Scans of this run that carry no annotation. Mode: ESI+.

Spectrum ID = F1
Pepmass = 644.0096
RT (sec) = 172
n,peak_mz,relative abundance
1,138.0594,42
2,247.9357,93
3,485.3821,43
4,542.0105,50
5,582.0231,74
6,602.0190,152
7,637.9840,45
8,641.0014,165
9,641.5031,115
10,644.0106,999
//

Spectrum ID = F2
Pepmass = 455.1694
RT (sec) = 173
n,peak_mz,relative abundance
1,164.0682,72
2,228.0800,69
3,229.0887,61
4,260.2994,71
5,270.1011,74
6,271.1195,94
7,314.0923,241
8,332.0988,999
9,333.0958,180
10,453.2191,77
//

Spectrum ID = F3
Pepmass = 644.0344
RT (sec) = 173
n,peak_mz,relative abundance
1,129.0544,137
2,373.9651,122
3,517.9993,198
4,582.0023,119
5,586.4893,122
6,592.3045,133
7,602.0247,999
8,637.9890,155
9,640.9977,327
10,641.5047,338
//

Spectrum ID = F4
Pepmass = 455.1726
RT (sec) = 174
n,peak_mz,relative abundance
1,201.0036,102
2,222.0330,105
3,314.0902,166
4,332.0996,999
5,359.9864,96
6,361.8796,96
7,400.0639,105
8,407.8337,105
9,415.0683,102
10,416.1173,102
//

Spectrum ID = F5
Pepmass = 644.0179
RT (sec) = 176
n,peak_mz,relative abundance
1,144.0421,43
2,146.0650,47
3,393.9716,41
4,438.0181,48
5,602.0200,180
6,603.0273,54
7,617.9653,42
8,641.0084,374
9,641.4991,131
10,644.0139,999
//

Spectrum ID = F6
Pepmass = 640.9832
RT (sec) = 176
n,peak_mz,relative abundance
1,293.8972,300
2,318.2230,309
3,465.2177,309
4,519.9840,327
5,540.0084,495
6,565.7634,362
7,582.0180,442
8,601.9846,354
9,602.0191,999
10,637.9434,336
//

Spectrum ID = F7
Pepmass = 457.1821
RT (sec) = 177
n,peak_mz,relative abundance
1,86.0997,70
2,164.0723,76
3,199.1035,82
4,228.0767,88
5,314.0819,102
6,315.0906,78
7,332.0984,999
8,333.1005,168
9,413.2523,70
10,457.1787,95
//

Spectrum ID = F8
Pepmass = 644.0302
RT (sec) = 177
n,peak_mz,relative abundance
1,188.1489,174
2,204.1128,169
3,357.0487,174
4,518.0016,227
5,562.8624,174
6,582.0253,227
7,602.0185,645
8,603.0347,428
9,640.9603,249
10,641.0008,999
//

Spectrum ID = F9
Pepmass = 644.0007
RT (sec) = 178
n,peak_mz,relative abundance
1,188.1306,110
2,314.2278,129
3,341.1030,121
4,530.2772,132
5,597.9655,138
6,602.0229,433
7,603.0198,124
8,622.0402,160
9,641.0010,999
10,641.4968,298
//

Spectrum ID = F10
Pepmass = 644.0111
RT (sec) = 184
n,peak_mz,relative abundance
1,209.1070,41
2,241.7278,44
3,340.1429,52
4,435.0430,40
5,460.3345,39
6,577.2764,39
7,602.0249,139
8,641.0002,211
9,641.5061,89
10,644.0113,999
//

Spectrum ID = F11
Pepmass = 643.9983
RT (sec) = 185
n,peak_mz,relative abundance
1,173.1215,124
2,573.5673,145
3,595.0755,134
4,600.1752,160
5,602.0257,461
6,603.0203,134
7,640.9963,999
8,641.4620,156
9,641.4915,174
10,641.9980,193
//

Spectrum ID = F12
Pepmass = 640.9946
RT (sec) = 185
n,peak_mz,relative abundance
1,204.9792,389
2,345.1344,488
3,351.9633,599
4,373.9770,488
5,402.9606,411
6,455.9969,577
7,562.0153,588
8,602.0131,999
9,604.0366,488
10,638.7426,511
//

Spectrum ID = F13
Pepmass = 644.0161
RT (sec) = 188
n,peak_mz,relative abundance
1,227.1155,40
2,238.0394,39
3,271.1382,45
4,394.4087,46
5,602.0223,174
6,604.0389,39
7,616.8704,45
8,641.0034,132
9,641.4992,81
10,644.0124,999
//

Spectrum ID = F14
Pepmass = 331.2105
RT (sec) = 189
n,peak_mz,relative abundance
1,85.0654,54
2,149.0605,629
3,198.0895,54
4,229.1474,73
5,242.0912,60
6,260.1823,73
7,301.9338,62
8,305.7230,62
9,329.1942,62
10,331.2115,999
//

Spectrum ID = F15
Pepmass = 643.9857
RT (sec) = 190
n,peak_mz,relative abundance
1,264.9382,241
2,343.9913,255
3,391.9709,276
4,602.0096,971
5,622.0330,262
6,641.0032,999
7,641.2672,276
8,641.4631,269
9,641.5123,372
10,642.0002,289
//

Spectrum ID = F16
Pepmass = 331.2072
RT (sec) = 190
n,peak_mz,relative abundance
1,86.0984,80
2,149.0576,433
3,156.8878,80
4,185.0822,89
5,200.0026,104
6,311.1388,83
7,321.1641,92
8,329.0854,80
9,329.1914,110
10,331.2105,999
//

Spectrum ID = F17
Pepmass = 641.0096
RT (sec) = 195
n,peak_mz,relative abundance
1,363.0400,199
2,395.0382,194
3,397.9052,166
4,470.2778,161
5,542.0024,213
6,602.0270,999
7,603.0430,388
8,622.0500,170
9,637.6957,166
10,641.0063,582
//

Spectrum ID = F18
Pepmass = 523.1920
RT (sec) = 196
n,peak_mz,relative abundance
1,177.0516,164
2,213.1012,264
3,226.0798,204
4,229.9688,150
5,241.0956,705
6,255.1149,164
7,283.1047,384
8,301.1166,999
9,302.1251,348
10,459.1295,210
//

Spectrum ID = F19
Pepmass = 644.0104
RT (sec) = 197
n,peak_mz,relative abundance
1,215.0969,54
2,455.9983,79
3,504.4413,52
4,518.0032,52
5,518.0840,52
6,554.7020,60
7,602.0190,329
8,641.0057,308
9,641.4988,99
10,644.0104,999
//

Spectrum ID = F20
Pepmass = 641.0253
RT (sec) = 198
n,peak_mz,relative abundance
1,225.1000,444
2,272.9073,444
3,340.0191,444
4,341.9717,486
5,373.9656,999
6,386.9564,444
7,486.9058,555
8,520.2329,444
9,535.1113,444
10,545.9522,500
//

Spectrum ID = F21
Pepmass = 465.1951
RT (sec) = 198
n,peak_mz,relative abundance
1,115.0765,116
2,143.1270,136
3,293.0987,106
4,319.6547,119
5,344.1809,109
6,420.9629,122
7,423.0178,116
8,437.0108,112
9,462.2551,142
10,465.1990,999
//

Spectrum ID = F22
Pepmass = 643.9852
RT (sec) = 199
n,peak_mz,relative abundance
1,171.1496,384
2,322.9865,384
3,385.1106,327
4,475.0483,403
5,571.0086,384
6,596.9321,394
7,602.0319,365
8,603.0209,500
9,641.0038,999
10,641.5054,471
//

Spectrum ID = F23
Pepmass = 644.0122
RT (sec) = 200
n,peak_mz,relative abundance
1,244.9734,45
2,276.0387,39
3,337.2124,43
4,472.9214,38
5,542.8632,43
6,544.3932,44
7,602.0212,103
8,641.0092,174
9,641.4991,59
10,644.0115,999
//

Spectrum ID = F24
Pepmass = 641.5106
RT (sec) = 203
n,peak_mz,relative abundance
1,167.0075,294
2,433.1885,311
3,440.0647,285
4,442.0682,294
5,456.0079,285
6,520.0061,327
7,602.0194,999
8,622.0241,680
9,639.2562,311
10,641.5099,562
//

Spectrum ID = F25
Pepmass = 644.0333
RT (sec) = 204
n,peak_mz,relative abundance
1,307.1534,377
2,426.1263,359
3,436.9610,324
4,457.9863,333
5,516.1959,324
6,584.6102,342
7,602.0263,657
8,603.0471,456
9,641.0009,999
10,641.5034,850
//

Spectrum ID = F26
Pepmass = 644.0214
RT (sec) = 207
n,peak_mz,relative abundance
1,339.9975,119
2,365.1427,119
3,392.9799,155
4,455.9638,177
5,468.1047,130
6,525.0552,133
7,600.4017,141
8,602.0239,624
9,640.9988,999
10,641.4987,325
//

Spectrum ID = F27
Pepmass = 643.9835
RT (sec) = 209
n,peak_mz,relative abundance
1,138.0575,289
2,265.9256,281
3,270.0790,281
4,392.1090,371
5,572.7193,264
6,602.0155,957
7,603.0264,305
8,622.0316,363
9,641.0005,999
10,641.3343,355
//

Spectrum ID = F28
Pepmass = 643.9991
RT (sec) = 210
n,peak_mz,relative abundance
1,170.9983,216
2,208.9062,239
3,284.0501,216
4,347.0169,228
5,507.5507,251
6,559.5833,216
7,637.9746,315
8,641.0011,999
9,641.4830,391
10,641.5158,397
//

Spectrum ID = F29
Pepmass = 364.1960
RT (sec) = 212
n,peak_mz,relative abundance
1,94.0640,68
2,110.0750,90
3,150.0569,183
4,151.0561,115
5,238.1068,999
6,239.1038,147
7,277.1780,68
8,283.1131,86
9,297.9385,72
10,322.0898,79
//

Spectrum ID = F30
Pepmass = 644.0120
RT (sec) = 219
n,peak_mz,relative abundance
1,209.0055,116
2,290.9706,92
3,445.2187,99
4,478.1700,96
5,526.2592,136
6,540.0244,87
7,602.0211,509
8,641.0103,297
9,641.2777,96
10,644.0121,999
//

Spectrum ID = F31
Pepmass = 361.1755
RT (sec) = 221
n,peak_mz,relative abundance
1,226.0797,166
2,227.1138,223
3,228.1199,170
4,238.0831,180
5,255.1097,999
6,297.1203,799
7,315.1338,423
8,317.1319,210
9,339.2224,206
10,361.1796,586
//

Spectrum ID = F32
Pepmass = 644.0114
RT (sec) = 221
n,peak_mz,relative abundance
1,316.9886,47
2,419.3573,47
3,542.1907,50
4,562.0165,56
5,583.0264,54
6,602.0198,175
7,639.2323,50
8,641.0093,359
9,641.0814,52
10,644.0108,999
//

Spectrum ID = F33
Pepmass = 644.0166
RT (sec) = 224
n,peak_mz,relative abundance
1,114.0704,57
2,189.0401,62
3,573.9786,57
4,599.7006,63
5,602.0167,190
6,622.0241,94
7,640.6796,55
8,640.9998,241
9,642.0159,55
10,644.0071,999
//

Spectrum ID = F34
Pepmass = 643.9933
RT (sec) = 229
n,peak_mz,relative abundance
1,325.2533,267
2,375.2375,248
3,439.5319,223
4,450.1588,230
5,518.0106,292
6,602.0010,223
7,603.7316,279
8,629.6496,211
9,641.0129,999
10,641.5075,465
//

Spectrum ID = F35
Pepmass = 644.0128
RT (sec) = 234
n,peak_mz,relative abundance
1,129.1047,112
2,177.0500,102
3,199.1241,87
4,414.0382,91
5,462.1857,93
6,501.7243,93
7,531.9238,82
8,640.9990,290
9,641.5021,229
10,644.0139,999
//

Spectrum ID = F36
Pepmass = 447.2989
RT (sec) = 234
n,peak_mz,relative abundance
1,110.0761,574
2,119.0933,808
3,177.0500,786
4,203.0101,616
5,267.1024,595
6,325.1504,638
7,379.2594,850
8,397.1240,999
9,424.1347,829
10,445.4473,574
//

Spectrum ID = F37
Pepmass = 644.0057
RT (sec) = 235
n,peak_mz,relative abundance
1,98.0610,85
2,367.8213,90
3,394.9653,90
4,413.2848,108
5,455.9822,135
6,476.9676,135
7,582.0139,95
8,602.0247,198
9,640.9947,148
10,644.0100,999
//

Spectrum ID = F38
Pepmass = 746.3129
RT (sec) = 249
n,peak_mz,relative abundance
1,184.0738,84
2,297.1212,560
3,298.1363,151
4,299.1376,133
5,583.1977,87
6,583.2597,999
7,584.2554,236
8,585.2599,120
9,671.1042,89
10,746.3051,271
//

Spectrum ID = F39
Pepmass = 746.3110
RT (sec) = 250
n,peak_mz,relative abundance
1,269.1282,54
2,297.1216,507
3,298.1250,121
4,299.1422,70
5,583.2541,999
6,584.2580,308
7,585.2567,88
8,743.4163,53
9,743.9140,47
10,746.3110,454
//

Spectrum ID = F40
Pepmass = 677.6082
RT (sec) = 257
n,peak_mz,relative abundance
1,89.0592,999
2,102.0681,200
3,117.0929,319
4,124.0791,361
5,133.0856,558
6,146.0982,193
7,168.1066,190
8,177.1146,445
9,221.1360,306
10,243.1452,293
//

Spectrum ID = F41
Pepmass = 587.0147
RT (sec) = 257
n,peak_mz,relative abundance
1,80.0557,203
2,89.0602,999
3,102.0681,310
4,124.0813,561
5,133.0862,975
6,144.0764,241
7,146.0935,365
8,155.1001,375
9,177.1105,677
10,232.1308,240
//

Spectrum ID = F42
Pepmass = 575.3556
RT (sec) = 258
n,peak_mz,relative abundance
1,80.0549,425
2,89.0619,999
3,102.0680,344
4,124.0810,741
5,133.0856,918
6,146.0894,240
7,155.1001,363
8,168.1117,243
9,177.1115,689
10,265.1731,235
//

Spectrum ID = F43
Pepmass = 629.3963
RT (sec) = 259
n,peak_mz,relative abundance
1,133.0907,347
2,166.0903,353
3,177.1144,652
4,210.1158,296
5,255.2145,306
6,381.3168,999
7,382.3167,347
8,399.3299,625
9,575.3568,449
10,593.3631,343
//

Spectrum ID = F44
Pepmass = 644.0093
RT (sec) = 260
n,peak_mz,relative abundance
1,89.0588,159
2,133.0850,222
3,146.0930,216
4,168.1094,143
5,177.1134,147
6,188.1021,107
7,221.1433,136
8,603.0220,115
9,641.0087,160
10,644.0085,999
//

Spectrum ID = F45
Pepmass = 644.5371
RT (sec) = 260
n,peak_mz,relative abundance
1,89.0617,793
2,133.0860,999
3,144.0773,211
4,146.0925,428
5,155.0993,431
6,168.1079,204
7,177.1101,550
8,221.1420,359
9,265.1621,309
10,642.6917,296
//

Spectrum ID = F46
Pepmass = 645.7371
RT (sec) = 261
n,peak_mz,relative abundance
1,89.0612,700
2,102.0696,658
3,124.0802,332
4,133.0849,527
5,134.0895,147
6,146.0955,188
7,177.1125,540
8,221.1344,142
9,265.1643,160
10,644.0104,999
//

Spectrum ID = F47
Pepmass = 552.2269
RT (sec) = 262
n,peak_mz,relative abundance
1,80.0539,261
2,89.0613,242
3,102.0657,208
4,133.0883,471
5,177.1128,269
6,413.2341,290
7,431.2517,218
8,493.1954,357
9,529.2142,999
10,530.2159,205
//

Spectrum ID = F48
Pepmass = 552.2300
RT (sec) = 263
n,peak_mz,relative abundance
1,133.0861,276
2,395.2231,290
3,413.2347,677
4,414.2326,309
5,431.2446,344
6,493.1953,455
7,511.1981,433
8,529.2102,999
9,530.1611,162
10,530.2118,347
//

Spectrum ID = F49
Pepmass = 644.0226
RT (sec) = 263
n,peak_mz,relative abundance
1,124.0823,393
2,133.0889,616
3,458.4751,468
4,471.5080,447
5,473.0392,468
6,575.9896,447
7,579.4535,606
8,602.0389,574
9,641.0070,999
10,642.0123,659
//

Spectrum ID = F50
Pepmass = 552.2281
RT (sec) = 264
n,peak_mz,relative abundance
1,102.0706,180
2,395.2259,349
3,396.2325,195
4,413.2364,681
5,431.2456,366
6,493.1913,455
7,511.2037,507
8,512.2016,177
9,529.2159,999
10,530.2242,341
//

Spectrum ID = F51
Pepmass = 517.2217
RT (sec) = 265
n,peak_mz,relative abundance
1,87.0422,113
2,89.0607,239
3,102.0671,213
4,123.1240,149
5,133.0866,139
6,142.9373,999
7,185.0081,116
8,364.1017,113
9,484.0115,133
10,517.2206,398
//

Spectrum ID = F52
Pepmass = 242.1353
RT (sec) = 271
n,peak_mz,relative abundance
1,107.0850,85
2,123.0334,71
3,157.0711,112
4,170.0807,125
5,183.0866,87
6,193.0381,75
7,215.1231,78
8,224.1239,784
9,233.1301,999
10,242.1376,870
//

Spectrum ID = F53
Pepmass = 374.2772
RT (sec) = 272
n,peak_mz,relative abundance
1,159.1170,57
2,199.1485,55
3,213.1642,63
4,239.1792,96
5,245.1534,75
6,254.2023,55
7,337.2534,65
8,355.2632,999
9,356.2667,296
10,374.2772,93
//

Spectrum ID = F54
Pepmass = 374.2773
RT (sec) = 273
n,peak_mz,relative abundance
1,159.1172,50
2,199.1490,49
3,213.1629,67
4,239.1797,83
5,245.1535,70
6,254.2031,66
7,337.2519,53
8,355.2632,999
9,356.2664,285
10,374.2766,98
//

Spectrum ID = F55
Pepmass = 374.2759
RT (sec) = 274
n,peak_mz,relative abundance
1,159.1186,67
2,199.1490,65
3,213.1642,64
4,239.1803,71
5,245.1525,72
6,254.2038,70
7,337.2545,55
8,355.2636,999
9,356.2664,279
10,374.2780,81
//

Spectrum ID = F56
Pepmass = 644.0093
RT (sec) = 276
n,peak_mz,relative abundance
1,80.0512,92
2,153.1642,64
3,238.1866,78
4,271.9312,66
5,384.1307,64
6,435.9836,64
7,509.2295,64
8,573.2637,76
9,641.0123,142
10,644.0106,999
//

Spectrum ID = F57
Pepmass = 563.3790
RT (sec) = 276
n,peak_mz,relative abundance
1,133.0928,41
2,175.1461,42
3,312.1700,44
4,374.3604,44
5,383.6552,46
6,387.6996,56
7,485.2101,42
8,488.0460,45
9,561.2840,59
10,563.3784,999
//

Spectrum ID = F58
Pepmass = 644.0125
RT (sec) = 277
n,peak_mz,relative abundance
1,146.0942,81
2,239.0775,133
3,325.0835,86
4,518.0645,86
5,533.5457,118
6,549.0433,96
7,602.0127,96
8,641.0049,93
9,641.5839,91
10,644.0132,999
//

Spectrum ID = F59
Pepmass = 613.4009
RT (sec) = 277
n,peak_mz,relative abundance
1,161.1301,122
2,185.1390,118
3,365.3191,141
4,383.3295,999
5,384.3297,122
6,401.3452,122
7,518.9922,112
8,559.3533,122
9,570.2744,109
10,574.3224,115
//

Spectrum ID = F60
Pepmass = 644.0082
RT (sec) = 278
n,peak_mz,relative abundance
1,144.0782,132
2,291.0886,102
3,297.0432,80
4,299.1027,171
5,300.0978,80
6,451.8867,94
7,453.9299,96
8,528.2091,116
9,602.0172,124
10,644.0105,999
//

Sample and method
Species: Homo sapiens
Acquired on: impact
Material: feces
Clinical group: healthy
Method: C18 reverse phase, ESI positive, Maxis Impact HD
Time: day 18
Extract: ethanol-water (9:1)
Project: Malawi Legume Study
Tags: Stool, metabolomics
